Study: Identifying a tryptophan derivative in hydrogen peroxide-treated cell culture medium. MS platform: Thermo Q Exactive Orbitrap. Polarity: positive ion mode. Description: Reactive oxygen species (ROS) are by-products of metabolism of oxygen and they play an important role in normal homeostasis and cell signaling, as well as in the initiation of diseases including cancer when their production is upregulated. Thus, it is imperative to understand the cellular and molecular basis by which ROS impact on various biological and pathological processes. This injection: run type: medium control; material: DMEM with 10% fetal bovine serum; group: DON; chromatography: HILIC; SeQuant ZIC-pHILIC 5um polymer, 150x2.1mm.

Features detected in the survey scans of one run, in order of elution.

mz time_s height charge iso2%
353.427 1466 7.5e4 - -
279.250 1466 7.5e4 - -
106.046 1466 5.6e4 - -
319.894 1466 5.1e4 - -
78.267 1466 4.8e4 - -
100.530 1466 4.6e4 - -
356.896 1466 4.2e4 - -
209.972 1468 3.8e5 - -
634.818 1468 3.8e5 - -
381.877 1468 3.6e5 - -
517.864 1468 3.4e5 - -
466.841 1468 3.3e5 - -
718.801 1468 3.0e5 - -
625.787 1468 2.4e5 - -
591.356 1468 2.0e5 2 -
886.765 1468 2.0e5 - -
677.813 1468 1.4e5 - -
644.839 1468 1.4e5 - -
185.114 1468 1.4e5 - -
477.845 1468 1.2e5 - -
866.730 1468 1.2e5 - -
253.931 1468 1.1e5 - -
554.814 1468 1.0e5 - -
792.294 1468 9.5e4 - -
666.321 1468 9.3e4 - -
677.312 1468 9.2e4 - -
919.738 1468 8.6e4 - -
970.778 1468 8.4e4 - -
760.323 1468 8.3e4 - -
580.866 1468 8.2e4 - -
464.699 1468 6.4e4 - -
152.948 1468 5.8e4 - -
888.711 1468 4.6e4 - -
129.042 1468 3.9e4 - -
168.905 1470 4.8e5 - -
667.791 1470 2.2e5 - -
382.878 1470 1.9e5 - -
359.239 1470 1.7e5 - -
739.312 1470 1.3e5 - -
519.824 1470 1.3e5 - -
